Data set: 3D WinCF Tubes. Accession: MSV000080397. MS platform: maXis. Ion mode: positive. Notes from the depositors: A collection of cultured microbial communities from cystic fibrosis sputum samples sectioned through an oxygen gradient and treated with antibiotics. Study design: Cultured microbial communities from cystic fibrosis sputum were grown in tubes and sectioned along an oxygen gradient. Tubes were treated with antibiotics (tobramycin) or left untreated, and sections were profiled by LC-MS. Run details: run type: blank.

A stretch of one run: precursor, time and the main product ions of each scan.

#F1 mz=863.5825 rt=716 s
# ++ [8 to 33%]
126.1017, 185.0983, 220.9614, 288.0912, 293.1002, 309.1014, 351.1656, 360.1485, 362.1674, 436.2368, 569.9059, 689.4175, 735.5946, 859.5888, 860.6237
# +++ [over 33%]
311.1151, 861.5717, 863.5883

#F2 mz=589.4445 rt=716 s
# ++ [8 to 33%]
109.0977, 151.1436, 169.0875, 181.1227, 220.9555, 221.1328, 229.9601, 265.1802, 286.1477, 306.1845, 418.2567, 419.2524, 529.4203, 587.7148
# +++ [over 33%]
474.3072, 475.3176, 587.5465, 589.4437

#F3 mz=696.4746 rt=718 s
# ++ [8 to 33%]
219.1218, 363.1767, 539.3914, 569.3356, 625.3934, 645.4979, 679.4578, 694.5308
# +++ [over 33%]
455.1947, 511.2628, 512.2651, 567.3249, 568.3232, 623.3861, 624.3928, 645.3707, 693.5273, 694.6263

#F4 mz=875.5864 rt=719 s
# ++ [8 to 33%]
124.0832, 141.0857, 146.9805, 305.1006, 319.3923, 321.1711, 323.1148, 375.1914, 439.2841, 532.3248, 645.7326, 703.4897, 810.5835, 810.6277, 871.6182
# +++ [over 33%]
872.6230, 873.6291, 875.5884

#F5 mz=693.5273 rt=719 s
# ++ [8 to 33%]
149.0944, 158.1229, 184.0757, 190.0178, 193.8927, 360.1631, 363.1745, 388.0482, 441.8083, 511.2627, 512.2610, 568.3269, 624.3895, 679.4545, 691.5140
# +++ [over 33%]
567.3320, 623.3837, 693.5295

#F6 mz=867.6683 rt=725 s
# ++ [8 to 33%]
311.1181, 324.1257, 334.1664, 360.1422, 363.1638, 379.1779, 437.2288, 453.2494, 509.3079, 678.4899, 810.5893, 811.6223, 863.5713
# +++ [over 33%]
305.1050, 323.1133, 362.1584, 380.1725, 436.2370

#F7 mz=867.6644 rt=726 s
# ++ [8 to 33%]
206.8939, 287.0891, 293.1072, 324.1126, 344.1457, 363.1602, 379.1762, 397.1857, 435.2448, 454.2739, 509.3090, 682.4457
# +++ [over 33%]
305.1060, 323.1139, 360.1427, 362.1610, 380.1719, 436.2362

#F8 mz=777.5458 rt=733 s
# ++ [8 to 33%]
127.1439, 146.0945, 146.9763, 177.1049, 184.0750, 231.2426, 233.1744, 267.0842, 268.0886, 285.0913, 290.1400, 313.1639, 321.9793, 334.1251, 646.5594, 723.4988
# +++ [over 33%]
775.5308, 777.5524

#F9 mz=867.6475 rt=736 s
# ++ [8 to 33%]
102.0693, 184.0689, 287.0891, 305.1000, 334.1631, 363.1636, 379.1761, 380.1673, 397.1834, 436.2364, 439.1831, 509.3095, 810.5835
# +++ [over 33%]
101.0673, 323.1089, 360.1421, 362.1566, 867.6442

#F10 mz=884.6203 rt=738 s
# ++ [8 to 33%]
124.0828, 175.0744, 216.9212, 268.0012, 279.0999, 283.0156, 297.0912, 324.1127, 353.1575, 356.1561, 374.1628, 393.2021, 409.2153, 448.2234, 483.0034, 691.5057, 822.5525
# +++ [over 33%]
884.6197

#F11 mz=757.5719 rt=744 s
# + [up to 8%]
89.1044, 92.0520, 133.0849, 184.1014, 256.1346, 295.1182, 298.9759, 412.3022, 515.3934, 526.4011, 533.3240, 619.5351, 645.4510, 646.4471, 691.5020, 691.5375
# ++ [8 to 33%]
184.0739
# +++ [over 33%]
757.5725

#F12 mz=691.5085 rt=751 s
# + [up to 8%]
241.0656, 465.2425, 467.2463, 581.3950, 633.4195
# ++ [8 to 33%]
578.3716, 579.3856
# +++ [over 33%]
577.3698, 689.4931, 691.5093

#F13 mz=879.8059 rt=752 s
# ++ [8 to 33%]
101.0821, 176.1479, 226.1504, 228.2149, 323.1649, 328.2057, 331.2409, 375.2278, 376.2232, 393.2296, 448.3046, 449.3046, 560.4517, 875.7189, 876.7278, 877.7316
# +++ [over 33%]
374.2185, 392.2318

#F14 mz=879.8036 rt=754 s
# ++ [8 to 33%]
111.0840, 305.1447, 323.1641, 324.1780, 330.2231, 375.2226, 376.2171, 393.2389, 420.2960, 560.4496, 579.4554, 762.6240, 875.7261, 876.7341, 877.7354
# +++ [over 33%]
374.2184, 392.2326, 448.3049

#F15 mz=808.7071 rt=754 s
# ++ [8 to 33%]
246.1903, 257.1162, 279.1327, 297.1450, 325.2168, 465.3440, 605.6567, 625.6359, 626.6375, 627.6259, 749.6381, 750.6376, 751.6378, 806.6477, 808.7089
# +++ [over 33%]
147.0056, 184.1000, 805.6564

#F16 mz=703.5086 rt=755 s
# ++ [8 to 33%]
164.0790, 172.0987, 176.0669, 226.9459, 227.0896, 237.1437, 297.0931, 311.1461, 325.2042, 369.0125, 418.2100, 522.3381, 591.3958, 605.5266, 643.4875, 701.4729, 701.9247
# +++ [over 33%]
703.5059

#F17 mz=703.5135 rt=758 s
# + [up to 8%]
133.0914, 152.1240, 190.1271, 191.1783, 235.0613, 261.1884, 279.0887, 289.1346, 325.2097, 336.2236, 437.9553, 519.3592, 593.4069, 700.5518, 701.5693
# ++ [8 to 33%]
591.3888, 592.3891
# +++ [over 33%]
703.5114

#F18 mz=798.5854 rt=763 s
# + [up to 8%]
50.0332, 101.0683, 155.9283, 184.0759, 237.1476, 253.0723, 258.1444, 293.1105, 302.1453, 331.1426, 336.2269, 348.1515, 349.1459, 350.1533, 594.2435, 605.5435
# ++ [8 to 33%]
181.0521
# +++ [over 33%]
798.5857

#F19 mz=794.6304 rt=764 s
# ++ [8 to 33%]
181.0465, 258.1475, 279.0861, 286.1456, 297.1035, 304.1539, 330.1368, 349.1476, 404.2082, 405.2167, 422.2154, 655.5737, 678.4493, 730.5242, 790.5585, 791.5622, 792.5712
# +++ [over 33%]
348.1461

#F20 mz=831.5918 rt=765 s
# ++ [8 to 33%]
101.0780, 117.0957, 138.0884, 148.0848, 184.0721, 264.0967, 282.2830, 308.0822, 341.3076, 420.8892, 578.0382, 629.8468, 704.4962, 704.5323, 773.5079, 827.7406
# +++ [over 33%]
703.5142, 831.5905

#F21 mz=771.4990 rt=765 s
# ++ [8 to 33%]
81.0673, 117.0979, 131.0329, 167.9799, 195.0029, 244.1404, 253.0691, 320.9560, 368.2007, 481.3334, 591.3812, 701.5248, 767.5330, 768.5695
# +++ [over 33%]
184.0706, 703.5087, 704.5118, 705.5175

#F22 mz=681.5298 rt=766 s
# ++ [8 to 33%]
133.0614, 149.0599, 151.0102, 156.1364, 163.0759, 189.1112, 191.0749, 209.0797, 209.1098, 240.0609, 300.1443, 327.1352, 331.2148, 551.3206
# +++ [over 33%]
181.0469, 207.0648, 235.0592, 253.0701

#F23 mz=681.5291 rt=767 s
# ++ [8 to 33%]
70.9279, 162.0459, 172.1328, 179.0709, 181.0811, 189.0555, 191.0665, 207.0632, 208.0665, 209.0804, 235.0610, 236.0609, 254.0706, 264.2682, 309.1281, 466.1537
# +++ [over 33%]
181.0471, 253.0716

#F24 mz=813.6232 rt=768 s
# ++ [8 to 33%]
71.8820, 130.0934, 146.9807, 209.0804, 225.0797, 271.0802, 279.0927, 280.0833, 310.1372, 327.1395, 627.5970, 756.5232, 810.6001, 811.6048
# +++ [over 33%]
132.1004, 184.0705, 253.0677, 309.1348

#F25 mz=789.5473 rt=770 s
# ++ [8 to 33%]
124.0827, 251.0895, 279.0862, 280.0874, 297.0953, 298.0979, 302.1384, 304.1520, 330.1296, 404.2041, 410.2158, 422.2200, 729.5292
# +++ [over 33%]
181.0463, 184.0722, 258.1461, 348.1416, 789.5469

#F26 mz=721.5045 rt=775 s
# + [up to 8%]
226.9492
# ++ [8 to 33%]
216.9285, 244.9861, 287.2579, 307.2249, 349.9740, 495.2680, 551.3289, 578.5237, 607.3965, 608.3962, 663.4554, 664.5349, 686.4373, 718.5554, 719.4849, 719.5651
# +++ [over 33%]
685.4351

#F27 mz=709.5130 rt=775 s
# ++ [8 to 33%]
305.1496, 337.2037, 350.1589, 439.2045, 496.2702, 552.3282, 593.3949, 608.3955, 609.3975, 640.5383, 665.4537, 705.5201, 706.5176
# +++ [over 33%]
495.2679, 551.3261, 607.3914, 663.4517, 664.4531

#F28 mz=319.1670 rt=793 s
# ++ [8 to 33%]
80.0485, 107.0558, 134.0699, 149.0768, 171.0963, 174.0891, 191.1257, 195.0862, 214.1170, 237.1144, 238.1077, 261.1119, 264.1582, 278.1381, 280.0366, 315.0012
# +++ [over 33%]
213.1115, 319.1648
